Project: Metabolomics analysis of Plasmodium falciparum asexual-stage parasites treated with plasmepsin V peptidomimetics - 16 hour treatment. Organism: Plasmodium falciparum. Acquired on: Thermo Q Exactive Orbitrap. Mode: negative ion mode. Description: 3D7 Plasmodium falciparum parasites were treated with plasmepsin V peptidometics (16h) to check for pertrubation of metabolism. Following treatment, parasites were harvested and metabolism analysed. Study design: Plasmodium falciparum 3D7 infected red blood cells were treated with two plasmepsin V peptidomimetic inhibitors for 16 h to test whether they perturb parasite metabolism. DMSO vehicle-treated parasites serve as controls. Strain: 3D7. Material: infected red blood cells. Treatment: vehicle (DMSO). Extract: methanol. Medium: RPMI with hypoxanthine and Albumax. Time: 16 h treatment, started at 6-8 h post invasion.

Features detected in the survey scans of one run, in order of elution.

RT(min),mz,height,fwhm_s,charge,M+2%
14.28,201.802,9.6e4,5,-,-
14.28,113.952,9.3e4,7,-,-
14.28,238.801,8.5e4,8,-,-
14.28,252.988,8.4e4,17,-,-
14.28,190.039,7.1e4,11,-,-
14.30,92.933,3.2e5,25,-,-
14.30,230.018,2.9e5,15,-,-
14.30,155.065,2.0e5,27,-,-
14.30,227.995,1.5e5,12,-,-
14.30,250.093,1.4e5,13,-,-
14.30,240.798,9.9e4,8,-,-
14.30,245.043,9.5e4,11,-,-
14.31,231.062,1.9e5,11,-,-
14.31,314.730,9.5e4,8,-,-
14.31,164.868,9.4e4,9,-,-
14.31,192.968,6.7e4,10,-,-
14.31,117.019,5.8e4,15,-,-
14.33,261.073,2.9e5,22,-,-
14.33,210.855,7.3e4,19,-,-
14.33,396.677,6.3e4,7,-,-
14.33,312.733,6.1e4,5,-,-
14.33,96.982,6.1e4,10,-,-
14.33,316.727,6.0e4,8,-,-
14.34,220.032,2.2e5,12,-,-
14.34,322.744,9.5e4,11,-,-
14.34,144.946,5.9e4,24,-,-
14.36,248.811,2.2e5,11,-,-
14.36,122.985,7.9e4,14,-,-
14.36,152.012,7.3e4,12,-,-
14.36,191.983,6.4e4,8,-,-
14.36,355.948,6.1e4,8,-,-
14.36,190.883,5.9e4,19,-,-
14.37,234.882,1.2e5,10,-,-
14.37,250.809,7.5e4,9,-,-
14.37,302.780,6.9e4,10,-,-
14.37,320.747,6.9e4,8,-,-
14.37,324.741,6.3e4,6,-,-
14.37,378.710,6.1e4,6,-,-
14.39,246.814,2.7e5,12,-,-
14.39,174.879,1.4e5,13,-,-
14.39,386.724,1.0e5,9,-,-
14.39,96.964,7.1e4,6,-,-
14.39,346.770,6.9e4,9,-,-
14.39,190.892,6.8e4,12,-,-
14.39,267.974,6.6e4,10,-,-
14.39,236.880,6.2e4,12,-,-
14.40,172.882,2.7e5,17,-,-
14.40,384.726,7.2e4,11,-,-
14.42,230.846,1.7e5,14,-,-
14.42,282.015,1.4e5,13,-,-
14.42,304.778,7.0e4,8,-,-
14.44,310.794,2.8e5,9,-,-
14.44,192.018,1.8e5,25,-,-
14.44,272.838,1.7e5,11,-,-
14.44,196.926,1.5e5,14,-,-
14.44,219.978,1.4e5,11,-,-
14.44,372.794,1.1e5,9,-,-
14.44,274.836,9.4e4,10,-,-
14.45,312.791,1.7e5,9,-,-
14.45,410.750,1.1e5,8,-,-
14.45,412.747,7.2e4,9,-,-
14.45,259.932,5.8e4,7,-,-
14.47,283.264,3.2e5,217,-,-
14.47,110.985,1.6e5,13,-,-
14.47,381.969,1.3e5,11,-,-
14.47,257.934,1.2e5,9,-,-
14.48,246.062,2.2e5,18,-,-
14.48,247.984,6.2e4,8,-,-
14.50,100.986,1.1e5,16,-,-
14.51,260.980,1.1e5,17,-,-
14.53,116.969,7.5e4,9,-,-
14.53,142.917,7.2e4,15,-,-
14.55,381.990,6.3e4,7,-,-
14.56,534.256,9.2e4,20,-,-
14.56,256.236,9.1e4,60,-,-
14.56,659.740,7.8e4,13,-,-
14.56,759.698,6.6e4,5,-,-
14.58,146.056,1.9e5,12,-,-
14.58,140.919,7.6e4,9,-,-
14.58,597.738,6.7e4,10,-,-
14.58,144.975,6.1e4,25,-,-
14.59,166.023,1.5e5,40,-,-
14.59,146.030,1.1e5,11,-,-
14.59,285.049,1.1e5,13,-,-
14.59,129.019,5.8e4,11,-,-
14.61,125.900,1.5e5,59,-,-
14.61,258.982,1.2e5,12,-,-
14.61,521.826,1.1e5,13,-,-
14.61,757.426,8.3e4,7,1,110
14.61,461.824,8.3e4,10,-,-
14.61,506.923,8.2e4,9,-,-
14.61,125.024,7.3e4,17,-,-
14.61,544.879,7.2e4,9,-,-
14.61,408.965,6.7e4,10,-,-
14.61,366.064,6.7e4,11,-,-
14.61,621.784,6.2e4,8,-,-
14.63,369.011,3.3e5,10,-,-
14.63,321.130,2.4e5,15,1,-
14.63,459.825,2.2e5,14,-,-
14.63,285.956,1.5e5,12,-,-
